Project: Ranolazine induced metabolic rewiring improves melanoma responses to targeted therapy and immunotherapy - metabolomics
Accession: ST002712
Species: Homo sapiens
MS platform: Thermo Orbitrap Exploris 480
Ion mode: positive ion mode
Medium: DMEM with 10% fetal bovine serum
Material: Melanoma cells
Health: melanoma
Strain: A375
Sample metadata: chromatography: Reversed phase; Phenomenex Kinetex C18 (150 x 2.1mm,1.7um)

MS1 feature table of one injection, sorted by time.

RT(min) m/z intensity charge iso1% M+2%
3.62 174.090 7.9e4 - - -
3.62 154.097 7.0e4 - - -
3.62 141.066 6.1e4 - - -
3.62 162.090 5.2e4 - - -
3.62 71.060 5.1e4 - - -
3.62 159.067 5.0e4 - - -
3.62 147.067 4.6e4 - - -
3.63 136.087 2.8e5 - - -
3.63 109.076 1.3e5 - - -
3.63 137.082 7.5e4 - - -
3.63 381.131 5.1e4 - - -
3.63 578.439 9.7e4 - - -
3.63 740.557 7.0e4 - - -
3.63 796.583 6.9e4 - - -
3.63 768.589 6.5e4 - - -
3.63 927.269 6.1e4 - - -
3.63 799.545 4.6e4 - - -
3.63 792.553 4.4e4 - - -
3.65 140.082 5.0e5 - - -
3.65 126.103 5.1e5 - - -
3.65 114.103 1.0e5 - - -
3.65 125.107 9.0e4 - - -
3.66 140.082 5.0e5 - - -
3.67 163.098 6.4e5 - - -
3.67 536.166 5.2e5 1 42 28
3.67 122.071 3.5e5 - - -
3.67 179.093 2.9e5 - - -
3.67 98.071 2.7e5 - - -
3.67 161.082 1.9e5 - - -
3.67 790.574 6.7e4 - - -
3.67 257.267 4.4e4 - - -
3.68 144.982 7.4e5 - - -
3.68 108.056 6.4e4 - - -
3.68 142.098 4.6e4 - - -
3.69 97.076 6.3e5 - - -
3.69 136.087 2.9e5 - - -
3.69 135.079 1.7e5 - - -
3.69 100.039 1.3e5 - - -
3.69 137.082 9.3e4 - - -
3.69 539.163 5.3e4 - - -
3.70 95.061 3.8e5 - - -
3.70 153.113 3.3e5 - - -
3.70 99.092 2.2e5 - - -
3.70 72.081 1.3e5 - - -
3.70 114.103 1.1e5 - - -
3.70 121.064 1.1e5 - - -
3.70 101.107 9.9e4 - - -
3.70 139.098 5.9e4 - - -
3.70 134.071 5.7e4 - - -
3.70 112.063 5.1e4 - - -
3.70 73.076 4.9e4 - - -
3.70 110.522 4.7e4 - - -
3.71 175.098 1.4e5 - - -
3.72 146.980 4.9e5 - - -
3.72 144.982 9.2e5 - - -
3.72 110.020 5.1e5 - - -
3.72 277.128 2.5e5 - - -
3.72 68.268 1.7e5 - - -
3.72 294.155 6.6e4 - - -
3.73 117.066 6.9e4 - - -
3.74 110.071 6.5e5 - - -
3.74 131.082 1.6e5 - - -
3.74 101.035 1.4e5 - - -
3.74 110.522 7.4e4 - - -
3.74 101.107 1.2e5 - - -
3.74 191.129 5.6e4 - - -
3.74 130.134 4.3e4 - - -
3.74 597.379 3.0e5 - - -
3.74 654.437 1.4e5 - - -
3.74 75.158 1.1e5 - - -
3.74 75.270 4.9e4 - - -
3.75 640.421 9.4e5 1 43 -
3.75 154.134 1.1e5 - - -
3.75 628.421 6.9e4 - - -
3.75 71.158 4.4e4 - - -
3.75 149.023 4.2e5 - - -
3.75 130.533 4.2e4 - - -
3.76 102.128 6.6e5 - - -
3.76 68.268 4.6e5 - - -
3.76 727.453 2.4e5 1 44 -
3.76 598.382 1.3e5 1 22 -
3.76 100.063 1.2e5 - - -
3.76 279.159 1.2e5 - - -
3.76 681.448 1.2e5 - - -
3.76 200.093 9.7e4 - - -
3.76 166.134 5.9e4 - - -
3.76 344.215 5.2e4 - - -
3.76 156.150 4.2e4 - - -
3.76 153.113 4.4e5 - - -
3.76 151.098 2.7e5 - - -
3.76 167.129 2.2e5 - - -
3.76 227.407 1.8e5 - - -
3.76 68.379 1.7e5 - - -
3.76 169.145 1.4e5 - - -
3.76 179.129 1.4e5 - - -
3.76 194.140 1.1e5 - - -
3.76 192.124 1.1e5 - - -
3.76 82.053 1.1e5 - - -
3.76 180.124 1.0e5 - - -
3.76 196.156 9.3e4 - - -
3.76 152.082 9.2e4 - - -
3.76 150.103 9.0e4 - - -
3.76 113.964 6.1e4 - - -
3.76 222.171 4.6e4 - - -
3.76 261.149 4.4e4 - - -
3.76 167.034 4.4e4 - - -
3.77 110.020 8.3e5 - - -
3.77 128.118 8.2e5 - - -
3.77 126.103 6.2e5 - - -
3.77 111.092 5.0e5 - - -
3.77 112.087 4.1e5 - - -
3.77 100.112 1.9e5 - - -
3.77 70.065 1.9e5 - - -
3.77 125.071 1.8e5 - - -
3.77 138.103 1.7e5 - - -
3.77 229.137 1.6e5 - - -
3.77 129.066 1.4e5 - - -
3.77 109.076 1.3e5 - - -
3.77 152.118 1.3e5 - - -
3.77 125.107 1.1e5 - - -
3.77 208.156 9.3e4 - - -
3.77 450.379 6.2e4 - - -
3.77 86.060 4.8e4 - - -
3.77 84.510 5.6e5 - - -
3.77 68.818 2.6e5 - - -
3.77 217.105 2.6e5 - - -
3.77 150.128 2.4e5 - - -
3.77 665.416 2.1e5 1 41 -
3.77 127.087 2.0e5 - - -
3.77 679.432 1.9e5 1 35 -
3.77 481.254 1.5e5 - - -
3.77 86.079 1.4e5 - - -
3.77 793.559 1.1e5 2 103 -
3.77 312.363 1.0e5 - - -
3.77 383.204 9.7e4 - - -
3.77 229.141 8.3e4 - - -
3.77 157.134 7.7e4 - - -
3.77 687.348 6.7e4 - - -
3.77 491.337 5.8e4 - - -
3.77 764.523 5.4e4 - - -
3.77 141.066 4.5e4 - - -
3.78 756.553 9.1e5 1 44 -
3.78 610.184 9.0e5 1 45 34
3.78 850.555 8.0e5 1 40 17
3.78 747.573 8.0e5 - - -
3.78 744.554 7.9e5 1 40 -
3.78 642.437 7.6e5 1 44 12
3.78 393.298 7.5e5 1 24 -
3.78 88.112 7.3e5 - - -
3.78 725.557 7.2e5 1 35 -
3.78 794.568 5.9e5 1 81 -
3.78 728.521 5.2e5 1 37 -
3.78 655.432 4.9e5 1 35 -
3.78 773.589 4.4e5 - - -
3.78 115.123 4.2e5 - - -
3.78 454.293 4.1e5 1 21 -
3.78 832.584 4.1e5 - - -
3.78 718.539 4.0e5 1 57 -
3.78 783.069 3.8e5 - - -
3.78 770.569 3.7e5 1 78 -
3.78 822.523 3.6e5 1 46 27
3.78 876.570 3.3e5 1 41 -
3.78 848.538 3.2e5 1 57 -
3.78 141.102 3.0e5 - - -
3.78 782.061 3.0e5 - - -
3.78 86.952 2.7e5 - - -
3.78 796.077 2.7e5 2 95 -
3.78 243.942 2.6e5 - - -
3.78 766.536 2.6e5 - - -
3.78 213.142 2.6e5 - - -
3.78 767.542 2.4e5 2 53 -
3.78 769.053 2.4e5 - - -
3.78 752.559 2.1e5 1 65 -
3.78 856.583 1.9e5 1 54 -
3.78 772.078 1.7e5 - - -
3.78 716.560 1.7e5 - - -
3.78 131.118 1.7e5 - - -
3.78 742.536 1.7e5 - - -
3.78 740.521 1.6e5 1 66 -
3.78 778.575 1.5e5 1 47 -
3.78 107.967 1.5e5 - - -
3.78 836.539 1.5e5 - - -
3.78 298.274 1.5e5 - - -
3.78 797.589 1.4e5 1 69 -
3.78 781.053 1.4e5 - - -
3.78 758.062 1.3e5 - - -
3.78 874.555 1.3e5 1 40 -
3.78 812.614 1.3e5 - - -
3.78 105.042 1.3e5 - - -
3.78 702.543 1.3e5 1 48 -
3.78 756.045 1.2e5 - - -
3.78 808.076 1.1e5 - - -
3.78 862.555 1.1e5 - - -
3.78 116.107 9.2e4 - - -
3.78 184.133 9.2e4 - - -
3.78 816.560 8.9e4 2 72 -
3.78 116.082 7.8e4 - - -
3.78 789.069 7.6e4 - - -
3.78 86.728 7.4e4 - - -
3.78 754.062 7.2e4 - - -
3.78 378.322 7.0e4 - - -
3.78 132.102 6.9e4 - - -
3.78 714.542 6.9e4 - - -
3.78 83.838 6.8e4 - - -
3.78 452.322 5.3e4 - - -
3.78 187.126 4.9e4 - - -
3.78 294.939 8.5e5 - - -
3.78 216.923 7.2e5 - - -
3.78 830.568 4.7e5 1 48 -
3.78 420.885 3.5e5 - - -
3.78 352.898 2.7e5 - - -
3.78 116.143 2.2e5 - - -
3.78 218.920 2.2e5 - - -
3.78 918.542 2.0e5 1 62 -
3.78 194.115 2.0e5 - - -
3.78 88.076 1.9e5 - - -
3.78 130.159 1.9e5 - - -
3.78 488.873 1.8e5 - - -
3.78 80.948 1.7e5 - - -
3.78 284.910 1.4e5 - - -
3.78 248.164 1.3e5 - - -
3.78 785.085 1.3e5 - - -
3.78 816.589 1.3e5 1 38 -
3.78 818.567 1.2e5 - - -
3.78 172.094 1.2e5 - - -
3.78 624.847 1.1e5 - - -
3.78 740.557 1.1e5 - - -
3.78 89.843 1.1e5 - - -
3.78 206.140 1.1e5 - - -
3.78 807.069 1.1e5 - - -
3.78 741.561 1.0e5 - - -
3.78 822.601 1.0e5 - - -
3.78 761.543 9.5e4 - - -
3.78 166.107 9.0e4 - - -
3.78 821.588 8.1e4 - - -
3.78 365.193 7.4e4 - - -
3.78 728.560 6.7e4 - - -
3.78 180.099 6.5e4 - - -
3.78 775.053 5.7e4 - - -
3.78 816.055 5.5e4 - - -
3.79 498.901 7.6e5 - - -
3.79 566.889 5.6e5 - - -
3.79 834.602 5.6e5 1 49 -
3.79 165.113 3.8e5 - - -
3.79 634.876 3.7e5 - - -
3.79 242.925 3.3e5 - - -
3.79 766.574 3.1e5 1 50 -
3.79 194.118 2.8e5 - - -
3.79 702.864 2.6e5 - - -
3.79 768.590 2.3e5 1 55 -
3.79 795.069 2.1e5 - - -
3.79 158.154 1.9e5 - - -
3.79 289.177 1.8e5 - - -
3.79 122.097 1.8e5 - - -
3.79 371.316 1.7e5 - - -
3.79 405.239 1.6e5 - - -
3.79 730.540 1.5e5 1 39 -
3.79 775.559 1.3e5 2 81 -
3.79 330.204 1.3e5 - - -
3.79 828.553 1.2e5 - - -
3.79 232.115 1.1e5 - - -
3.79 186.149 1.1e5 - - -
3.79 70.593 1.1e5 - - -
3.79 778.536 1.1e5 1 63 -
3.79 790.575 1.1e5 - - -
3.79 556.860 1.0e5 - - -
3.79 858.598 1.0e5 - - -
3.79 820.077 1.0e5 2 158 -
3.79 330.163 8.6e4 - - -
3.79 270.279 8.4e4 - - -
3.79 273.097 8.3e4 - - -
3.79 170.118 8.1e4 - - -
3.79 136.062 7.5e4 - - -
3.79 175.090 5.8e4 - - -
3.79 729.591 5.5e4 - - -
3.79 772.585 8.7e5 - - -
3.79 810.601 7.1e5 1 48 -
3.79 121.966 6.7e5 - - -
3.79 84.510 6.0e5 - - -
3.79 798.542 4.3e5 1 47 -
3.79 123.964 3.9e5 - - -
3.79 103.956 3.8e5 - - -
3.79 720.555 3.4e5 1 42 -
3.79 718.575 3.1e5 1 56 -
3.79 792.591 3.0e5 1 48 -
3.79 794.606 3.0e5 1 57 -
3.79 833.588 2.8e5 - - -
3.79 84.621 2.8e5 - - -
3.79 441.189 2.7e5 - - -
3.79 836.617 2.5e5 - - -
3.79 84.286 2.4e5 - - -
3.79 81.395 2.4e5 - - -
3.79 87.401 2.3e5 - - -
3.79 770.061 2.2e5 1 67 -
3.79 105.954 2.2e5 - - -
3.79 114.091 1.9e5 - - -
3.79 748.576 1.8e5 - - -
3.79 744.589 1.8e5 - - -
3.79 770.510 1.6e5 - - -
3.79 188.024 1.5e5 - - -
3.79 818.606 1.4e5 - - -
3.79 731.607 1.3e5 - - -
3.79 792.553 1.3e5 - - -
3.79 194.154 1.2e5 - - -
3.79 199.181 1.2e5 - - -
3.79 269.138 1.1e5 - - -
3.79 814.572 1.1e5 - - -
3.79 788.560 1.1e5 - - -
3.79 809.084 1.0e5 - - -
3.79 296.258 1.0e5 - - -
3.79 87.512 9.8e4 - - -
3.79 176.143 9.4e4 - - -
3.79 280.263 8.9e4 - - -
3.79 81.507 8.9e4 - - -
3.79 145.979 8.7e4 - - -
3.79 84.398 8.7e4 - - -
3.79 257.168 8.6e4 - - -
3.79 86.097 8.5e4 - - -
3.79 690.543 7.8e4 - - -
3.79 438.298 7.0e4 - - -
3.79 78.175 6.4e4 - - -
3.79 230.140 4.3e5 - - -
3.79 226.217 3.0e5 - - -
3.79 200.972 2.5e5 - - -
3.79 283.283 1.5e5 - - -
3.79 178.099 1.2e5 - - -
3.80 224.989 3.3e5 - - -
3.80 304.893 2.2e5 - - -
3.80 156.989 4.2e5 - - -
3.81 413.756 9.3e5 - - -
3.81 418.748 8.7e5 2 65 -
3.81 399.740 7.0e5 - - -
3.81 139.041 5.6e5 - - -
3.81 505.750 4.2e5 - - -
3.81 374.105 4.0e5 - - -
3.81 164.991 3.9e5 - - -
3.81 407.259 3.8e5 - - -
3.81 155.987 3.6e5 - - -
3.81 119.028 3.4e5 - - -
3.81 415.132 3.4e5 - - -
3.81 860.510 3.1e5 - - -
3.81 486.721 1.8e5 - - -
3.81 553.686 1.7e5 - - -
3.81 449.726 9.3e5 - - -
3.81 479.713 9.2e5 2 55 -
3.81 246.862 9.1e5 - - -
3.81 493.729 8.1e5 2 55 -
3.81 98.014 7.4e5 - - -
3.81 100.011 7.3e5 - - -
3.81 140.962 7.2e5 - - -
3.81 466.705 7.1e5 2 64 -
3.81 286.892 5.9e5 - - -
3.81 444.764 5.9e5 2 58 -
3.81 291.885 5.8e5 - - -
3.81 175.492 5.6e5 - - -
3.81 327.919 5.4e5 - - -
3.81 428.771 5.3e5 2 33 -
3.81 433.819 4.8e5 - - -
3.81 133.033 4.6e5 - - -
3.81 270.106 4.5e5 - - -
3.81 153.993 4.5e5 - - -
3.81 501.235 4.4e5 - - -
3.81 100.932 4.3e5 - - -
3.81 386.732 4.3e5 - - -
3.81 464.723 4.2e5 - - -
3.81 161.970 3.7e5 - - -
3.81 411.758 3.6e5 - - -
3.81 206.018 3.6e5 - - -
3.81 386.751 3.4e5 - - -
3.81 492.721 3.4e5 2 76 -
3.81 424.766 3.3e5 - - -
3.81 504.721 3.2e5 - - -
3.81 473.713 3.2e5 - - -
3.81 303.904 3.1e5 - - -
3.81 352.291 3.1e5 - - -
3.81 479.723 2.9e5 - - -
3.81 318.792 2.8e5 - - -
3.81 403.743 2.8e5 - - -
3.81 120.526 2.8e5 - - -
3.81 405.824 2.7e5 - - -
3.81 185.997 2.6e5 - - -
3.81 69.994 2.5e5 - - -
3.81 364.797 2.2e5 - - -
3.81 401.762 2.1e5 - - -
3.81 333.931 2.1e5 - - -
3.81 118.028 2.0e5 - - -
3.81 378.209 1.8e5 - - -
3.82 122.964 9.3e5 - - -
3.82 169.977 8.4e5 - - -
3.82 203.022 8.3e5 - - -
3.82 226.012 8.2e5 - - -
3.82 161.995 8.1e5 - - -
3.82 87.004 7.7e5 - - -
3.82 89.011 7.6e5 - - -
3.82 158.986 6.6e5 - - -
3.82 167.986 6.3e5 - - -
3.82 127.979 6.1e5 - - -
3.82 392.743 6.0e5 - - -
3.82 429.213 5.9e5 - - -
3.82 133.530 5.2e5 - - -
